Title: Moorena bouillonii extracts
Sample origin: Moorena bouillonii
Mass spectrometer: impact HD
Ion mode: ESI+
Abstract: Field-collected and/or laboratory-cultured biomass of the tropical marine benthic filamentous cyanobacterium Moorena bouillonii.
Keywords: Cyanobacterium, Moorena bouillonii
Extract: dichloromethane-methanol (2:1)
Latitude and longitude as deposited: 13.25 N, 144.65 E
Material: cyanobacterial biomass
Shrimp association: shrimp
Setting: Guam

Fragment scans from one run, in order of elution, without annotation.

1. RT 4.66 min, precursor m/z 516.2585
(482.2776,7.3), (481.2835,6.6), (480.2802,20.2), (401.2737,4.9), (400.2726,30.8), (399.2784,24.2), (398.2751,100.0), (362.2961,7.3)

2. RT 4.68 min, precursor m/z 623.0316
(623.0316,100.0), (558.0148,25.6), (541.0071,9.3), (540.0042,81.1), (477.9848,29.2), (475.9897,17.7), (457.9794,5.2), (455.9827,14.5), (415.9668,10.9), (413.9719,10.4), (393.9630,17.5), (353.9457,3.9), (351.9500,5.5), (331.9444,8.1), (289.9297,5.8)

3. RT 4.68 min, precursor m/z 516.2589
(482.2805,5.7), (481.2827,4.9), (480.2803,19.8), (401.2763,4.8), (400.2726,29.0), (399.2787,23.7), (398.2749,100.0), (362.2992,7.9)

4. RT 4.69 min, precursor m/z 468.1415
(468.1425,6.5), (466.1443,7.6), (434.1630,9.1), (433.1673,14.7), (432.1647,61.6), (431.1712,23.8), (430.1673,100.0), (397.1889,5.3), (396.1867,26.9), (395.1927,19.0), (394.1898,73.7), (358.2107,4.5), (182.0436,7.7), (169.0343,10.2), (105.0414,4.8)

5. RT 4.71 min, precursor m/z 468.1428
(468.1419,6.9), (466.1453,7.3), (434.1624,11.0), (433.1678,15.4), (432.1646,62.6), (431.1709,24.5), (430.1675,100.0), (397.1900,5.8), (396.1872,23.4), (395.1927,19.1), (394.1894,75.7), (182.0433,8.7), (169.0342,9.3)

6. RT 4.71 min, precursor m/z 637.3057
(637.3038,47.0), (619.2901,4.9), (583.2488,6.0), (582.2449,32.0), (581.2409,100.0), (552.2681,21.6), (551.2645,40.9), (531.2379,4.1), (526.1835,9.9), (525.1774,36.9), (469.1157,6.1), (394.0823,5.6), (393.0792,33.2), (337.0140,23.3), (239.0302,4.4), (147.0929,5.5)

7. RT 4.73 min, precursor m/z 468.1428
(468.1423,7.6), (466.1444,8.1), (434.1628,11.4), (433.1683,16.2), (432.1645,63.4), (431.1707,25.0), (430.1673,100.0), (397.1894,6.1), (396.1870,26.2), (395.1926,19.7), (394.1894,77.5), (358.2107,4.6), (182.0430,9.5), (169.0341,9.8)

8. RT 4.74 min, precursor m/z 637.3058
(637.3051,31.0), (583.2474,5.2), (582.2445,33.5), (581.2420,100.0), (552.2688,5.0), (551.2635,9.4), (526.1816,12.0), (525.1776,39.2), (469.1118,7.2), (394.0823,5.8), (393.0795,39.3), (337.0140,28.5), (239.0319,4.3), (147.0930,7.5)

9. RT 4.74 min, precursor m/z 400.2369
(400.2359,9.8), (384.2237,13.5), (383.2282,8.5), (382.2252,36.8), (365.2619,4.2), (364.2574,24.8), (348.2451,5.5), (347.2501,20.7), (346.2469,100.0), (304.1970,4.5), (166.0468,5.6), (153.0375,18.7), (152.0302,4.0)

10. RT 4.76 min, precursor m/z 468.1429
(468.1429,7.4), (466.1449,7.3), (434.1624,11.5), (433.1680,16.1), (432.1651,65.6), (431.1710,25.5), (430.1675,100.0), (397.1896,7.2), (396.1873,29.0), (395.1928,22.6), (394.1895,85.7), (358.2119,5.1), (182.0433,11.5), (169.0340,12.4), (126.0111,4.4)

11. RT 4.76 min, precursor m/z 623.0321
(623.0316,100.0), (558.0150,28.4), (541.0063,10.5), (540.0032,90.7), (477.9847,32.8), (475.9884,19.1), (457.9782,5.4), (455.9825,17.8), (415.9655,12.6), (413.9702,13.5), (395.9605,4.1), (393.9632,17.7), (353.9467,4.1), (351.9507,8.0), (333.9394,3.9), (331.9427,9.6), (289.9307,5.8)

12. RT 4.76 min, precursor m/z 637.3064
(637.3054,32.6), (635.2994,4.6), (634.3089,10.6), (592.2634,6.8), (583.2462,7.1), (582.2451,34.6), (581.2414,100.0), (552.2678,4.4), (551.2652,11.8), (526.1805,13.5), (525.1771,38.1), (469.1126,7.3), (394.0850,4.8), (393.0795,36.4), (337.0143,34.4), (239.0318,6.1), (147.0932,6.3)

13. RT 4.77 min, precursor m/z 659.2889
(659.2885,100.0), (657.4091,2.8), (657.3602,1.9), (657.3325,1.8), (656.3301,2.0), (471.3044,1.7), (279.0969,1.0), (253.1502,0.9), (187.0925,1.1), (131.0221,1.0), (105.0435,1.3)

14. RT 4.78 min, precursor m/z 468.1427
(468.1424,7.1), (466.1448,7.4), (434.1619,11.0), (433.1683,15.7), (432.1647,64.3), (431.1704,24.4), (430.1671,100.0), (397.1897,7.6), (396.1873,30.4), (395.1928,23.4), (394.1893,85.8), (358.2113,4.8), (182.0431,11.0), (169.0341,12.5), (126.0112,4.6)

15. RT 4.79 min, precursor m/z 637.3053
(637.3044,31.6), (635.3102,9.5), (634.3107,23.6), (592.2641,15.8), (583.2490,6.3), (582.2457,34.7), (581.2413,100.0), (552.2661,7.2), (551.2637,15.0), (526.1806,11.7), (525.1786,40.5), (469.1154,9.0), (394.0824,7.0), (393.0791,37.3), (337.0139,31.7), (239.0306,4.3), (147.0932,9.1)

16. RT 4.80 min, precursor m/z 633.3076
(633.3082,100.0), (593.2709,5.2), (592.2640,29.3), (591.2594,69.1), (582.2469,8.6), (581.2406,78.8), (573.2866,3.9), (552.2697,3.5), (551.2635,10.5), (532.2412,4.8), (531.2371,7.9), (525.1780,24.1), (469.1125,5.2), (393.0797,24.5), (337.0147,25.8), (147.0936,6.9)

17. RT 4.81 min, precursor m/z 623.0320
(623.0316,100.0), (558.0150,28.9), (541.0056,9.7), (540.0038,89.5), (478.9845,4.0), (477.9854,38.0), (475.9898,20.4), (457.9786,6.2), (455.9826,17.4), (415.9664,13.5), (413.9704,14.2), (395.9588,3.8), (393.9633,20.3), (373.9564,3.6), (353.9465,4.0), (351.9505,8.2), (331.9437,11.1), (329.9483,4.4), (291.9260,4.0), (290.9139,3.8), (289.9312,6.0), (287.9352,3.7), (269.9229,3.7)

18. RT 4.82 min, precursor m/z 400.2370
(400.2365,11.0), (384.2227,15.7), (383.2288,9.4), (382.2252,49.1), (365.2613,4.4), (364.2584,23.5), (348.2464,5.0), (347.2499,23.4), (346.2470,100.0), (340.1772,4.4), (304.1996,5.2), (166.0467,6.8), (153.0376,20.4), (152.0306,6.5)

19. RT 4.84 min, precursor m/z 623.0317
(623.0314,100.0), (558.0151,28.6), (541.0071,9.6), (540.0038,88.5), (477.9857,35.2), (475.9898,19.2), (457.9783,6.0), (455.9837,19.3), (415.9665,11.8), (413.9699,13.9), (395.9592,4.7), (393.9635,20.9), (353.9452,4.5), (351.9510,8.2), (333.9391,3.9), (331.9439,10.4), (329.9486,4.3), (291.9266,3.7), (290.9143,4.8), (289.9314,6.1), (287.9353,3.6), (269.9233,4.8)

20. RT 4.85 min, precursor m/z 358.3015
(358.3011,22.3), (148.0520,4.4), (122.0698,16.2), (106.0448,10.0), (105.0411,100.0)

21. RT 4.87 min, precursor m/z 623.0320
(623.0315,100.0), (558.0151,28.7), (541.0076,8.5), (540.0040,86.6), (477.9850,32.7), (475.9889,18.1), (457.9788,5.3), (455.9826,16.3), (415.9655,12.2), (413.9704,12.4), (395.9594,3.7), (393.9637,17.8), (351.9513,6.6), (333.9399,3.6), (331.9430,9.8), (289.9314,5.4), (269.9234,3.6)

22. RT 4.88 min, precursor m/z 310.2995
(310.2993,17.0), (229.2189,13.2), (228.2158,100.0)

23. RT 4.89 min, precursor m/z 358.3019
(358.3014,15.4), (148.0522,4.3), (122.0699,13.8), (106.0449,8.0), (105.0412,100.0)

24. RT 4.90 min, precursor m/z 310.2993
(310.2988,14.1), (229.2190,13.3), (228.2158,100.0)

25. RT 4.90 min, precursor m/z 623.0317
(623.0313,100.0), (621.2688,3.9), (558.0153,28.6), (541.0056,9.1), (540.0039,87.2), (478.9831,3.7), (477.9844,31.9), (475.9894,18.5), (457.9774,4.1), (455.9827,15.6), (415.9664,11.5), (413.9703,11.3), (393.9632,19.1), (351.9501,6.7), (331.9438,8.2), (289.9302,5.1), (269.9231,4.0)

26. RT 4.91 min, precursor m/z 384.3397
(384.3355,6.6), (367.3333,6.7), (366.3269,27.5), (353.3155,20.9), (352.3122,100.0), (120.0753,13.6)

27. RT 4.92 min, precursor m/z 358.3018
(358.3018,16.5), (122.0702,13.8), (106.0449,8.7), (105.0411,100.0)

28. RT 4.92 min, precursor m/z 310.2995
(310.2993,14.0), (229.2185,12.9), (228.2156,100.0)

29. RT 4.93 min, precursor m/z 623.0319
(623.0320,100.0), (621.2704,8.1), (558.0150,26.8), (541.0062,9.3), (540.0042,85.1), (477.9853,28.5), (475.9890,17.4), (457.9804,5.1), (455.9823,16.3), (415.9663,11.7), (413.9702,11.5), (393.9638,17.9), (353.9469,3.8), (351.9498,7.5), (333.9403,3.6), (331.9438,9.9), (290.9145,3.5), (289.9313,5.1), (269.9221,3.9)

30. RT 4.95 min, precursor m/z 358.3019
(358.3011,18.1), (122.0699,14.8), (106.0449,7.8), (105.0411,100.0)
